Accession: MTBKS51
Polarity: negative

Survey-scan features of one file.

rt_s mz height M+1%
950 888.691 4.8e1 -
950 685.500 4.3e1 -
950 429.093 2.5e1 -
950 442.168 2.2e1 -
950 529.029 1.7e1 -
950 645.528 6.3e1 -
950 395.267 5.2e1 -
950 613.411 4.4e1 -
951 572.439 5.2e1 -
951 222.838 1.4e1 -
952 960.604 5.5e1 -
952 613.423 4.0e1 -
952 255.239 2.4e1 -
952 759.621 2.0e1 -
952 382.286 1.5e1 -
952 697.499 6.8e1 -
952 915.695 4.8e1 -
952 1033.769 4.5e1 -
952 381.290 4.1e1 -
952 707.522 2.6e1 -
952 713.511 2.4e1 -
952 497.366 1.7e1 -
952 480.392 1.3e1 -
953 711.517 4.0e1 -
953 961.588 2.8e1 -
953 699.494 2.2e1 -
953 214.860 1.5e1 -
953 790.560 1.4e1 -
954 201.857 5.9e1 -
954 805.625 4.4e1 -
954 681.529 2.5e1 -
954 1091.833 2.4e1 -
954 481.351 2.3e1 -
954 222.843 1.7e1 -
954 383.714 3.4e1 -
954 919.702 2.2e1 -
954 403.162 1.6e1 -
955 713.184 2.5e1 -
955 325.183 2.1e1 -
955 374.718 2.0e1 -
955 1032.541 1.8e1 -
955 787.544 1.9e1 -
956 693.549 4.9e1 -
956 889.691 3.6e1 -
956 719.556 3.0e1 -
956 913.592 2.4e1 -
956 642.425 1.6e1 -
956 466.343 5.7e1 -
956 1136.835 2.9e1 -
956 274.801 2.9e1 -
956 202.860 1.8e1 -
957 725.518 3.9e1 -
957 873.660 2.0e1 -
957 214.857 1.6e1 -
957 272.790 1.5e1 -
957 125.932 4.7e1 -
957 381.283 3.9e1 -
957 1034.778 3.9e1 -
957 198.873 2.3e1 -
957 713.519 2.2e1 -
957 197.860 2.1e1 -
957 136.894 1.9e1 -
957 926.244 1.9e1 -
958 903.690 7.1e1 -
958 1105.821 2.8e1 -
958 437.343 7.2e1 -
958 215.845 1.0e1 -
959 293.179 2.8e1 -
959 760.622 1.2e1 -
960 184.869 6.4e1 -
960 118.932 3.2e1 -
960 299.781 2.0e1 -
960 807.619 1.8e1 -
960 1161.835 1.3e1 -
960 202.860 3.1e1 -
960 981.759 2.0e1 -
960 355.162 1.8e1 -
961 437.348 6.9e1 35
961 485.294 3.9e1 -
961 790.537 1.7e1 -
961 145.930 1.4e1 -
961 747.454 2.2e1 -
962 396.304 4.9e1 -
962 1106.831 2.2e1 -
962 174.868 1.9e1 -
963 645.533 6.3e1 -
963 555.417 4.5e1 -
963 789.560 2.8e1 -
963 144.926 6.0e1 -
963 684.509 5.2e1 -
963 627.447 4.2e1 -
963 355.172 1.5e1 -
964 697.492 5.6e1 -
964 283.787 4.5e1 -
964 801.622 2.1e1 -
964 669.513 6.7e1 -
964 201.862 6.5e1 -
964 925.232 2.3e1 -
964 222.843 2.2e1 -
964 1136.822 1.9e1 -
964 1107.853 1.6e1 -
965 1033.771 4.5e1 -
965 515.317 3.9e1 -
965 1091.841 3.5e1 -
965 1049.771 2.0e1 -
965 711.501 3.0e1 -
965 717.572 2.3e1 -
966 424.377 6.1e1 36
966 1121.859 5.2e1 -
966 646.536 3.9e1 -
966 698.501 3.3e1 -
966 985.778 2.2e1 -
967 805.625 5.3e1 -
967 466.345 5.3e1 -
967 685.507 4.9e1 -
967 381.280 3.3e1 -
967 1105.866 2.4e1 -
967 886.719 1.3e1 -
967 215.849 1.0e1 -
967 681.514 2.7e1 -
968 1106.831 3.5e1 -
968 733.464 1.7e1 -
968 1034.777 3.7e1 -
968 713.499 1.8e1 -
968 807.649 1.7e1 -
969 198.868 3.4e1 -
969 1136.849 2.9e1 -
969 1103.843 1.4e1 -
970 915.692 5.3e1 -
970 693.534 5.0e1 -
970 959.622 3.6e1 -
970 761.598 2.5e1 -
970 714.198 1.6e1 -
970 749.454 1.3e1 -
970 684.521 6.3e1 -
970 201.859 6.1e1 -
970 681.530 2.9e1 -
970 917.701 2.6e1 -
970 930.672 2.3e1 -
970 701.526 2.2e1 -
971 763.597 3.5e1 -
971 197.859 2.6e1 -
971 1122.865 2.2e1 -
971 693.542 5.7e1 -
971 485.297 4.0e1 -
971 283.786 3.9e1 -
971 573.432 3.8e1 -
972 1105.815 4.7e1 -
972 102.939 3.2e1 -
972 183.858 1.5e1 -
972 529.299 3.3e1 -
972 987.673 1.3e1 -
973 381.287 2.8e1 -
973 409.280 5.1e1 -
973 628.445 2.4e1 -
973 1131.830 2.2e1 -
973 185.869 1.9e1 -
974 466.340 5.9e1 -
974 985.794 2.7e1 -
974 846.602 2.7e1 -
974 900.687 2.3e1 -
974 1093.865 1.4e1 -
974 987.828 9.9e0 -
974 699.505 4.1e1 -
974 527.442 1.8e1 -
974 709.535 1.6e1 -
975 874.672 4.1e1 -
975 480.361 2.2e1 -
975 714.542 2.2e1 -
975 713.183 2.1e1 -
975 368.974 1.3e1 -
975 1107.840 2.5e1 -
975 918.689 2.2e1 -
975 136.895 1.9e1 -
975 508.355 1.8e1 -
976 926.258 2.2e1 -
976 1011.765 1.6e1 -
976 645.534 7.2e1 -
976 697.503 6.8e1 -
976 1005.736 1.9e1 -
976 126.936 1.1e1 -
977 466.345 5.8e1 -
977 805.628 4.1e1 -
977 698.488 3.1e1 -
977 919.701 2.3e1 -
977 944.711 1.8e1 -
977 713.486 3.0e1 -
977 883.667 2.6e1 -
977 727.522 1.4e1 -
978 452.343 7.3e1 -
978 201.861 6.0e1 -
978 747.469 3.5e1 -
978 904.678 3.7e1 -
979 134.898 4.6e1 -
979 1077.794 2.6e1 -
979 479.327 4.8e1 -
979 899.666 3.2e1 -
979 831.635 3.2e1 72
979 325.184 2.3e1 -
979 543.440 1.7e1 -
